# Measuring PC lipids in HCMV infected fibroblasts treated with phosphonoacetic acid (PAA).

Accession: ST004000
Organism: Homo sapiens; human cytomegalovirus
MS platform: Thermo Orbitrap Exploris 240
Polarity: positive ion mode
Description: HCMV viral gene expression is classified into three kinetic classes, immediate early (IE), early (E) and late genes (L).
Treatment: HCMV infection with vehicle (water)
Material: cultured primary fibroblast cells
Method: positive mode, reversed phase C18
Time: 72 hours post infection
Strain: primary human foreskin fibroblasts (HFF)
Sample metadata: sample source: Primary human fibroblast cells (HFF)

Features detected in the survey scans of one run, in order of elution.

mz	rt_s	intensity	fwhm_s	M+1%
209.1647	1049	7.2e4	13	-
564.4255	1049	6.5e4	5	-
737.5459	1050	2.7e5	169	-
283.2631	1050	1.2e5	9	-
444.4046	1050	1.1e5	16	-
563.4050	1050	6.2e4	11	-
556.4418	1051	8.2e4	16	-
612.1823	1051	7.6e4	8	-
227.2062	1051	7.1e4	8	-
488.8722	1051	6.8e4	10	-
834.6161	1052	6.8e4	19	-
467.4932	1053	1.0e5	6	-
431.2379	1053	8.7e4	16	-
561.4333	1053	6.7e4	6	-
520.4358	1054	1.1e5	47	-
540.4468	1054	6.7e4	14	-
626.2821	1054	1.0e5	53	-
687.2015	1054	8.9e4	17	-
685.4359	1054	8.5e4	9	-
304.2288	1054	7.0e4	6	-
208.2059	1054	6.8e4	13	-
591.4366	1055	1.1e5	36	-
298.2113	1055	9.6e4	30	-
596.6085	1055	8.9e4	52	-
210.1852	1055	8.6e4	41	-
217.1070	1055	8.4e4	5	-
578.4415	1056	6.7e4	9	-
281.1655	1056	6.6e4	10	-
545.4391	1058	8.0e4	9	-
443.2195	1058	7.3e4	7	-
515.8908	1058	6.6e4	7	-
394.2225	1059	6.6e4	18	-
778.5896	1060	9.6e4	16	-
467.3826	1060	8.4e4	44	-
835.2391	1060	6.6e4	17	-
561.4343	1061	7.3e4	9	-
223.1805	1063	6.8e4	9	-
533.4025	1064	9.3e4	17	-
699.2556	1064	7.9e4	21	-
213.2043	1064	7.1e4	14	-
238.1025	1065	8.8e4	44	-
520.4356	1065	6.6e4	11	-
562.2811	1065	6.4e4	9	-
431.2380	1066	6.5e4	7	-
578.4409	1067	7.3e4	11	-
570.4573	1068	1.1e5	53	-
489.3126	1068	8.1e4	14	-
705.4206	1069	1.2e5	25	-
530.4202	1069	1.0e5	36	-
556.2549	1069	8.8e4	12	-
532.3994	1070	2.3e5	45	-
312.3260	1070	1.0e5	36	-
687.2008	1070	8.9e4	7	-
575.1751	1070	7.9e4	31	-
211.1936	1072	1.2e5	26	-
372.3190	1072	1.1e5	77	-
547.4182	1072	9.6e4	26	-
453.4779	1073	1.1e5	16	-
614.4832	1074	7.7e4	47	55
213.2042	1074	7.4e4	6	-
234.1852	1075	7.4e4	46	-
520.3994	1076	1.5e5	16	-
726.5020	1076	1.1e5	121	52
240.2323	1076	8.9e4	23	-
545.4394	1076	8.5e4	35	-
304.2286	1077	7.2e4	18	-
680.7030	1078	6.8e4	11	-
262.1519	1080	6.9e4	14	-
733.4519	1080	6.5e4	15	-
574.4467	1081	7.0e4	14	-
208.2061	1081	6.6e4	13	-
738.5494	1082	8.4e4	40	-
578.4414	1082	7.6e4	43	-
443.2197	1082	7.1e4	18	-
804.6036	1082	6.3e4	5	-
546.4515	1084	1.8e5	33	-
544.1375	1084	8.6e4	91	-
300.0722	1084	8.3e4	58	-
677.3887	1084	8.0e4	15	-
239.2249	1085	1.8e5	93	-
468.3890	1085	8.9e4	107	-
207.1856	1085	8.4e4	25	-
556.2548	1085	6.7e4	14	-
298.2112	1085	6.6e4	8	-
318.2443	1086	1.3e5	13	-
447.3466	1086	9.5e4	32	-
724.5332	1086	9.4e4	16	-
266.2226	1087	8.6e4	49	-
489.3128	1088	8.9e4	39	-
566.8882	1088	6.4e4	14	-
394.3467	1089	7.8e4	14	-
213.2042	1089	7.2e4	22	-
872.6509	1090	1.0e5	35	-
257.1875	1091	4.1e5	419	-
680.7028	1091	7.5e4	14	-
687.2011	1092	1.1e5	16	-
835.2392	1092	1.0e5	40	-
556.4417	1093	8.2e4	50	-
610.6245	1094	8.3e4	22	-
227.2063	1094	6.7e4	12	-
252.2072	1094	6.4e4	16	-
820.5211	1095	9.1e4	14	-
544.4357	1096	2.0e5	107	-
540.4467	1097	7.5e4	12	-
306.2904	1098	8.6e4	30	-
515.8911	1099	6.6e4	6	-
626.2819	1100	9.8e4	28	-
512.4153	1100	8.9e4	132	-
304.2288	1100	7.7e4	18	-
719.4359	1101	7.0e4	13	-
248.0255	1102	1.2e5	34	-
220.2060	1102	6.9e4	29	-
804.6038	1102	6.6e4	16	-
558.4513	1103	9.5e4	5	-
906.2590	1103	9.0e4	43	-
815.5851	1103	6.7e4	10	-
753.5680	1105	9.5e4	85	-
530.4203	1105	8.8e4	52	-
520.4358	1105	6.7e4	32	-
467.4934	1107	9.3e4	74	-
300.0722	1107	7.9e4	41	-
238.1026	1107	6.2e4	11	-
237.1962	1107	1.0e5	8	-
379.9164	1107	8.7e4	23	-
230.2114	1107	6.5e4	7	-
611.1844	1107	6.4e4	14	-
575.1750	1108	6.7e4	12	-
691.4050	1111	9.7e4	41	-
444.4045	1111	8.2e4	12	-
515.8914	1111	6.6e4	11	-
591.4365	1112	1.2e5	15	-
561.4342	1112	8.1e4	4	-
573.8998	1112	7.4e4	21	-
471.4519	1112	6.7e4	11	-
906.2575	1113	6.8e4	8	-
266.2226	1114	1.0e5	23	-
724.5338	1114	7.4e4	39	-
213.2042	1114	7.1e4	12	-
363.9441	1114	6.4e4	29	-
556.2552	1115	7.0e4	20	-
241.2218	1116	6.6e4	12	-
234.1852	1117	8.4e4	19	-
533.4029	1117	8.2e4	36	-
226.1590	1117	7.2e4	14	-
496.4199	1118	9.7e4	33	-
311.2944	1119	7.2e4	11	-
298.2112	1120	9.3e4	25	-
208.1696	1121	7.4e4	11	-
201.2043	1123	1.4e5	51	-
778.5891	1123	1.0e5	49	-
593.5978	1123	9.1e4	93	-
438.3787	1123	8.9e4	37	-
547.4184	1123	8.7e4	45	-
733.4515	1124	7.4e4	15	-
738.5496	1124	6.6e4	16	-
317.2410	1125	5.2e5	508	-
575.1748	1126	7.9e4	19	-
561.4341	1127	7.0e4	20	-
779.5570	1127	6.5e4	19	-
419.3156	1128	1.1e5	20	-
626.2818	1128	6.2e4	12	-
906.2586	1129	8.4e4	8	81
458.4203	1130	1.8e5	20	-
431.2375	1130	8.8e4	26	-
436.2693	1130	6.6e4	10	-
425.4464	1131	1.5e5	6	-
207.1856	1131	1.1e5	13	-
422.3264	1131	9.4e4	78	-
566.8876	1131	9.3e4	14	-
213.2043	1131	7.0e4	11	-
467.3829	1132	8.6e4	43	-
544.1373	1132	7.8e4	49	-
352.8974	1134	7.0e4	14	-
532.4358	1134	2.4e5	22	-
304.2286	1134	6.4e4	12	-
306.2903	1136	7.6e4	8	-
540.4471	1136	6.8e4	7	-
489.3129	1137	7.4e4	38	-
238.1025	1138	1.0e5	23	-
835.2390	1138	8.1e4	25	-
220.2059	1138	7.9e4	32	-
559.4935	1139	1.0e5	16	-
237.1961	1139	7.8e4	36	-
467.4936	1140	9.5e4	11	-
596.6087	1140	9.4e4	15	-
906.2587	1140	7.5e4	6	-
208.2059	1140	6.8e4	18	-
485.4675	1141	6.7e4	23	-
611.1850	1142	1.4e5	17	-
531.4618	1143	6.8e4	8	-
658.5100	1143	6.5e4	15	-
687.2024	1143	6.3e4	17	-
625.2364	1144	8.1e4	9	-
251.1642	1144	7.6e4	42	-
279.0933	1145	1.5e5	8	-
215.2198	1145	6.4e4	13	-
306.2904	1146	9.1e4	15	-
459.4240	1146	7.2e4	13	-
574.4465	1146	7.1e4	66	-
800.5951	1147	6.8e4	9	-
907.2606	1147	6.2e4	12	-
482.0206	1147	6.2e4	10	-
815.5851	1148	1.1e5	11	-
443.2193	1148	8.6e4	12	-
221.1173	1148	7.2e4	57	-
804.6046	1148	6.6e4	29	-
262.0502	1148	6.6e4	15	-
266.2226	1149	9.5e4	15	-
591.4816	1149	6.8e4	8	-
217.1071	1150	6.7e4	9	-
496.4199	1152	9.7e4	25	-
564.4256	1155	6.5e4	13	-
610.6244	1156	7.7e4	13	-
213.2043	1157	7.1e4	33	-
589.7603	1159	6.7e4	9	-
558.4513	1160	9.8e4	29	-
379.9166	1160	8.5e4	47	-
779.5569	1160	6.4e4	11	-
209.1649	1160	7.4e4	12	-
596.6085	1161	7.4e4	9	-
687.2025	1161	6.4e4	10	-
699.2557	1162	1.1e5	29	-
550.2591	1162	6.2e4	20	-
556.2546	1163	9.0e4	12	-
298.2112	1163	8.2e4	27	-
724.5339	1164	7.6e4	7	-
815.5857	1164	6.2e4	19	-
431.2382	1165	9.8e4	7	-
352.8976	1165	7.5e4	31	-
507.4235	1165	7.0e4	17	-
677.3890	1165	6.3e4	9	-
907.2596	1166	8.3e4	6	-
536.1649	1166	6.3e4	6	-
753.5682	1167	1.3e5	8	-
476.3733	1167	6.2e4	11	-
530.4201	1168	9.5e4	11	-
363.9441	1169	1.0e5	27	-
641.8876	1169	6.9e4	17	-
394.3459	1169	6.6e4	12	-
561.1590	1170	7.7e4	8	-
220.2060	1172	7.9e4	12	-
510.0521	1173	1.1e5	22	-
533.4028	1173	8.3e4	20	-
544.1376	1173	6.6e4	9	-
200.2009	1175	6.4e5	653	-
216.1958	1175	1.2e5	11	-
496.0362	1175	7.1e4	13	-
515.8909	1175	6.5e4	36	-
610.6244	1176	9.6e4	20	-
266.2227	1176	7.2e4	22	-
800.5940	1176	7.2e4	17	-
237.1961	1176	7.0e4	4	-
479.8938	1176	6.5e4	21	-
835.2395	1177	7.5e4	18	-
236.1726	1177	7.4e4	15	-
304.2287	1178	8.2e4	22	-
447.3467	1179	8.4e4	54	-
517.4465	1179	7.7e4	10	-
733.4521	1180	6.6e4	21	-
536.1650	1180	6.3e4	16	-
209.0808	1182	8.8e4	14	-
217.1069	1182	6.9e4	12	-
446.8877	1183	1.4e5	30	-
467.4935	1183	8.6e4	78	-
640.2976	1184	1.4e5	13	-
872.6510	1184	1.1e5	26	-
544.1372	1184	6.9e4	8	-
540.4463	1184	6.5e4	10	-
489.3127	1184	6.3e4	8	-
691.4050	1185	1.2e5	21	-
467.3824	1185	6.9e4	29	-
591.4808	1186	7.9e4	8	-
584.4730	1186	8.3e4	17	-
907.2605	1186	6.7e4	10	-
581.8295	1186	6.4e4	7	-
561.4339	1187	9.5e4	13	-
221.1173	1187	8.4e4	46	-
547.4183	1187	7.8e4	6	-
485.4676	1187	6.4e4	7	-
724.5339	1188	8.6e4	13	-
438.3789	1188	7.8e4	8	-
226.1590	1189	7.3e4	7	-
431.2378	1189	7.3e4	5	-
592.4574	1189	6.7e4	17	-
545.4392	1189	6.2e4	21	-
862.6471	1190	9.5e4	38	-
680.7028	1190	7.8e4	47	-
726.5020	1191	9.8e4	70	-
593.5977	1192	9.6e4	88	-
575.1748	1192	9.2e4	56	-
362.9263	1192	6.5e4	9	-
482.8912	1192	6.4e4	7	-
531.4619	1193	7.8e4	14	-
295.9566	1193	7.2e4	11	-
419.3158	1195	9.4e4	87	-
779.5921	1195	7.3e4	5	-
444.4047	1196	1.0e5	61	-
210.1852	1196	6.3e4	18	-
658.5100	1197	8.2e4	8	-
379.0138	1197	6.8e4	16	-
352.8976	1197	6.4e4	33	-
297.2188	1198	2.2e5	106	-
596.6089	1198	7.0e4	11	-
520.4360	1200	8.8e4	14	-
610.6242	1200	8.8e4	39	-
699.2558	1200	7.3e4	37	-
230.2113	1200	6.9e4	8	-
438.3787	1200	6.4e4	5	-
906.2593	1201	6.5e4	21	-
778.5893	1202	1.1e5	29	-
476.3733	1202	7.9e4	16	-
512.4154	1202	7.6e4	30	-
804.6047	1202	6.9e4	17	-
712.4860	1204	7.1e4	43	-
262.0502	1204	6.3e4	21	-
556.2547	1205	7.7e4	32	-
533.4024	1205	6.5e4	18	-
547.4184	1206	1.0e5	28	-
624.2359	1206	7.4e4	39	-
431.2377	1207	8.2e4	12	-
237.1961	1207	7.4e4	26	-
230.2114	1208	7.2e4	12	-
578.4412	1209	6.5e4	28	-
835.2387	1210	8.7e4	5	-
209.0807	1210	7.0e4	19	-
589.7597	1211	1.1e5	42	-
540.4465	1211	6.6e4	18	-
815.5850	1212	7.1e4	31	-
700.2526	1212	6.3e4	7	-
312.3260	1213	9.7e4	31	-
300.0722	1213	9.6e4	34	-
422.3266	1213	9.5e4	38	-
820.5216	1213	9.2e4	48	-
800.5943	1213	7.8e4	9	-
641.8874	1213	7.6e4	26	-
266.2227	1213	7.3e4	33	-
561.4342	1213	6.5e4	16	-
691.4050	1215	8.2e4	14	-
207.1856	1216	8.7e4	94	-
223.1805	1216	6.5e4	19	-
393.0654	1216	6.5e4	4	-
379.0138	1217	9.5e4	11	-
248.0254	1217	9.4e4	10	-
447.3468	1217	8.7e4	42	-
680.7025	1217	8.5e4	26	-
438.3787	1217	7.2e4	14	-
234.1853	1217	7.2e4	16	-
437.3279	1217	6.3e4	10	-
224.2011	1217	6.2e4	9	-
626.2821	1218	8.0e4	76	-
658.5098	1218	7.4e4	16	-
209.1648	1218	7.0e4	8	-
544.1375	1219	9.0e4	33	-
549.2406	1220	1.1e5	13	-
835.2401	1220	7.8e4	7	-
687.2012	1220	6.8e4	26	-
530.8689	1221	8.8e4	34	-
507.4234	1221	7.1e4	11	-
208.2060	1221	6.5e4	10	-
515.8911	1222	6.5e4	10	-
394.2934	1223	1.6e5	71	-
277.1798	1223	1.1e5	128	-
578.4411	1223	8.3e4	5	-
779.5567	1223	6.5e4	22	-
485.4675	1223	6.3e4	42	-
468.3889	1224	1.0e5	10	-
556.4417	1224	9.1e4	39	-
216.1958	1224	8.4e4	91	-
410.7880	1225	8.6e4	14	-
906.2595	1225	6.7e4	22	-
733.4523	1226	9.4e4	13	-
217.1071	1226	6.4e4	19	-
262.0504	1226	6.4e4	14	-
526.4312	1227	1.3e5	6	-
533.4392	1227	1.2e5	61	-
862.6470	1228	9.9e4	24	-
209.0809	1228	6.2e4	6	-
304.2291	1229	8.4e4	4	-
694.7187	1230	1.1e5	21	-
546.4150	1231	2.0e5	125	-
312.3260	1231	1.0e5	84	-
520.4357	1231	7.5e4	13	-
379.9167	1231	6.7e4	14	-
545.4395	1232	7.0e4	24	-
778.5539	1233	1.1e5	25	-
379.0140	1233	8.6e4	13	-
465.8415	1233	7.2e4	22	-
431.3924	1233	6.3e4	11	-
624.2360	1234	8.0e4	18	-
476.3735	1234	6.4e4	18	-
596.6089	1236	8.7e4	36	-
510.0523	1237	8.0e4	19	-
489.3127	1237	7.1e4	15	-
372.3189	1238	1.1e5	33	-
221.1172	1238	6.7e4	36	-
584.4733	1239	6.3e4	8	-
422.3264	1240	7.1e4	11	-
274.2740	1240	1.0e5	110	-
452.3940	1240	6.4e4	9	-
512.4154	1241	8.4e4	30	-
